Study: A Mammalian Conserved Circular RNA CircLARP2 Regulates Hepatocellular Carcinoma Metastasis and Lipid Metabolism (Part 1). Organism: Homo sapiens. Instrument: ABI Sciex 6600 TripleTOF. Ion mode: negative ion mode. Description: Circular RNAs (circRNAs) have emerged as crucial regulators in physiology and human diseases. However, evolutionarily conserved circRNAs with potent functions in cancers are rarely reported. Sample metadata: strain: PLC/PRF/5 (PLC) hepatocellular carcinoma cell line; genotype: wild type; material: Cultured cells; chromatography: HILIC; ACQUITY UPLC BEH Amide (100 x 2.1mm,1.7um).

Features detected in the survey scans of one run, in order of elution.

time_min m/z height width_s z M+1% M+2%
8.82 221.060 3.6e3 16 - - -
8.82 323.027 2.9e3 9 1 16 -
8.82 426.081 2.6e3 19 - - -
8.82 372.970 2.1e3 9 - - -
8.86 293.996 2.5e3 38 - - -
8.87 482.102 2.6e3 15 - - -
8.87 194.946 1.1e3 7 - - -
8.88 300.049 2.4e3 11 - - -
8.88 426.023 2.3e3 7 - - -
8.88 565.048 1.8e3 9 - - -
8.93 141.016 3.1e3 109 1 6 -
8.94 204.033 2.5e3 63 - - -
8.94 176.938 1.5e3 2 - - -
8.94 385.009 1.4e3 7 - - -
8.94 295.994 1.3e3 5 - - -
8.95 607.080 1.6e3 4 - - -
8.95 236.900 1.2e3 3 - - -
8.96 372.967 1.9e3 5 - - -
8.97 296.037 2.7e3 44 - - -
8.97 323.026 2.3e3 9 - - -
8.97 427.073 1.5e3 1 - - -
8.99 234.914 2.4e3 17 - - -
8.99 174.945 2.0e3 4 - - -
8.99 427.080 1.4e3 1 - - -
9.00 176.936 1.3e3 11 - - -
9.00 242.079 2.2e3 16 1 13 -
9.00 296.000 1.1e3 2 - - -
9.01 239.016 3.9e3 20 - - -
9.01 387.124 1.7e3 2 - - -
9.01 217.006 1.8e3 2 - - -
9.01 248.023 1.5e3 22 - - -
9.01 190.018 1.3e3 6 - - -
9.01 157.124 1.7e3 5 - - -
9.02 402.997 4.4e3 2 - - -
9.02 323.031 2.0e3 2 - - -
9.02 427.075 1.4e3 3 - - -
9.03 112.040 2.2e3 29 - - -
9.03 607.081 1.2e3 5 - - -
9.03 387.117 1.5e3 21 - - -
9.03 683.270 2.0e3 21 1 32 -
9.03 300.052 1.9e3 3 - - -
9.03 295.996 1.1e3 5 - - -
9.04 174.947 2.2e3 16 - - -
9.05 236.901 1.3e3 1 - - -
9.05 154.948 1.2e3 5 - - -
9.06 372.969 1.7e3 10 1 29 -
9.06 426.021 1.8e3 16 - - -
9.07 482.103 2.0e3 13 - - -
9.07 130.998 1.1e3 27 - - -
9.08 112.041 2.0e3 2 - - -
9.09 221.060 2.7e3 32 - - -
9.09 427.078 1.4e3 7 1 25 -
9.09 217.004 2.2e3 10 - - -
9.10 236.985 1.2e3 2 - - -
9.10 182.058 1.4e3 6 - - -
9.10 190.017 1.4e3 6 - - -
9.10 239.019 3.3e3 2 - - -
9.11 171.139 1.3e3 29 - - -
9.12 172.958 1.1e3 11 - - -
9.12 116.930 1.2e3 6 - - -
9.14 236.988 1.3e3 12 - - -
9.15 402.997 3.0e3 3 - - -
9.18 293.999 2.3e3 6 - - -
9.18 234.911 1.6e3 1 1 17 -
9.18 182.059 1.2e3 11 - - -
9.19 372.972 1.5e3 4 - - -
9.20 234.916 1.9e3 3 - - -
9.22 193.025 2.3e3 11 - - -
9.22 239.019 3.6e3 3 - - -
9.22 157.122 1.6e3 18 - - -
9.22 242.082 1.5e3 2 - - -
9.25 242.079 1.5e3 15 - - -
9.26 293.994 1.8e3 3 - - -
9.26 194.907 1.2e3 5 - - -
9.27 683.268 1.6e3 8 - - -
9.27 482.101 1.2e3 4 - - -
9.28 248.022 1.3e3 11 - - -
9.28 247.039 1.2e3 1 - - -
9.28 426.026 1.1e3 3 - - -
9.28 346.052 2.3e3 2 1 17 -
9.29 174.947 1.7e3 23 1 10 -
9.30 515.293 1.4e3 1 1 30 -
9.30 683.264 1.2e3 1 - - -
9.31 606.075 2.2e3 8 - - -
9.31 145.096 1.7e3 3 - - -
9.32 426.082 1.2e3 2 - - -
9.33 293.995 1.9e3 6 - - -
9.33 368.062 1.7e3 2 - - -
9.33 482.105 1.2e3 4 - - -
9.33 234.913 1.7e3 27 - - -
9.33 683.274 1.2e3 3 1 42 -
9.35 239.016 3.3e3 21 - - -
9.35 112.040 3.0e3 36 - - -
9.35 350.101 1.4e3 17 - - -
9.35 402.994 2.6e3 17 - - -
9.38 482.100 1.4e3 7 - - -
9.38 166.984 1.4e3 18 - - -
9.38 247.040 1.4e3 3 - - -
9.38 157.124 1.6e3 10 - - -
9.39 194.906 1.4e3 10 - - -
9.39 190.018 1.8e3 27 - - -
9.40 346.055 2.2e3 16 - - -
9.40 683.267 1.3e3 15 - - -
9.41 402.999 1.9e3 2 - - -
9.41 236.986 1.1e3 6 - - -
9.41 606.080 1.7e3 3 - - -
9.41 372.970 1.4e3 18 - - -
9.41 116.927 1.2e3 6 - - -
9.41 426.021 1.1e3 3 1 21 -
9.43 204.033 1.8e3 12 - - -
9.44 515.299 1.1e3 3 - - -
9.44 193.025 1.9e3 9 - - -
9.44 247.037 1.5e3 2 - - -
9.46 129.018 1.7e3 10 1 8 -
9.47 116.930 1.2e3 6 - - -
9.47 314.895 1.1e3 2 - - -
9.48 157.122 1.4e3 4 - - -
9.48 147.030 1.2e3 15 - - -
9.48 201.025 1.2e3 39 - - -
9.49 296.040 2.1e3 3 1 15 -
9.49 606.077 1.9e3 10 - - -
9.51 368.061 1.6e3 4 - - -
9.52 154.947 2.6e3 20 - - -
9.52 217.003 2.2e3 21 1 9 -
9.52 368.057 1.4e3 5 - - -
9.52 372.969 1.3e3 10 - - -
9.52 683.275 1.1e3 3 - - -
9.52 323.029 1.3e3 12 - - -
9.52 236.989 1.2e3 10 - - -
9.53 293.996 2.0e3 12 - - -
9.53 247.039 1.5e3 9 - - -
9.53 296.035 2.1e3 9 - - -
9.53 193.022 1.8e3 3 - - -
9.53 248.022 1.1e3 6 - - -
9.58 239.014 2.6e3 3 1 12 -
9.58 221.060 1.8e3 6 - - -
9.58 193.025 1.4e3 3 - - -
9.59 116.929 1.3e3 3 - - -
9.65 166.983 1.5e3 23 - - -
9.65 154.062 8.7e3 48 - - -
9.65 154.947 4.3e3 19 - - -
9.67 172.958 3.2e3 16 - - -
9.67 136.936 2.1e3 16 1 10 -
9.67 680.037 1.4e3 9 1 24 -
9.72 194.905 3.0e3 36 - - -
9.73 265.145 1.5e3 7 - - -
9.80 258.921 1.8e3 11 - - -
9.82 556.002 3.2e3 28 - - -
9.86 138.019 1.4e3 40 - - -
9.87 283.263 2.4e3 15 - - -
9.97 283.265 2.0e3 6 - - -
10.01 258.921 2.1e3 12 - - -
10.08 248.972 3.7e3 30 1 4 -
10.11 258.919 1.8e3 3 - - -
10.17 258.922 2.1e3 14 - - -
10.19 283.263 2.3e3 11 - - -
10.20 138.019 1.5e3 15 - - -
10.20 180.035 1.2e3 5 - - -
10.25 250.144 1.6e3 14 - - -
10.28 188.939 1.8e3 25 - - -
10.28 136.936 1.3e3 7 - - -
10.30 248.972 3.8e3 12 - - -
10.30 99.925 1.7e3 9 - - -
10.31 154.947 2.9e3 6 - - -
10.31 283.263 2.7e3 12 1 25 -
10.33 152.039 1.1e3 2 - - -
10.35 250.144 1.7e3 6 - - -
10.35 172.958 1.9e3 9 1 13 -
10.35 219.175 1.7e3 41 - - -
10.35 258.925 1.1e3 3 - - -
10.35 265.146 1.7e3 9 - - -
10.36 136.936 1.9e3 18 - - -
10.36 78.966 1.2e3 32 - - -
10.38 248.972 3.7e3 42 - - -
10.39 196.013 1.1e3 5 - - -
10.40 135.971 3.0e3 22 - - -
10.40 77.969 1.5e3 37 - - -
10.40 94.980 8.3e3 54 - - -
10.41 152.035 1.3e3 15 - - -
10.41 172.956 1.9e3 1 - - -
10.41 258.923 1.2e3 3 - - -
10.43 75.962 2.1e3 35 - - -
10.44 250.145 1.6e3 5 1 18 -
10.45 154.947 3.8e3 14 - - -
10.46 96.960 1.9e3 11 - - -
10.47 265.147 1.8e3 7 - - -
10.47 129.092 1.5e3 18 - - -
10.48 183.138 2.1e3 18 - - -
10.48 265.152 1.8e3 2 - - -
10.50 119.946 1.1e3 5 - - -
10.50 152.034 1.6e3 11 - - -
10.51 199.170 2.2e3 19 - - -
10.53 96.959 1.7e3 8 - - -
10.55 134.894 1.2e3 21 - - -
10.56 220.151 1.1e3 4 - - -
10.57 158.126 1.6e3 21 - - -
10.57 220.147 1.4e3 15 - - -
10.57 183.004 1.2e3 11 - - -
10.58 143.107 3.7e3 24 - - -
10.58 250.144 2.0e3 7 - - -
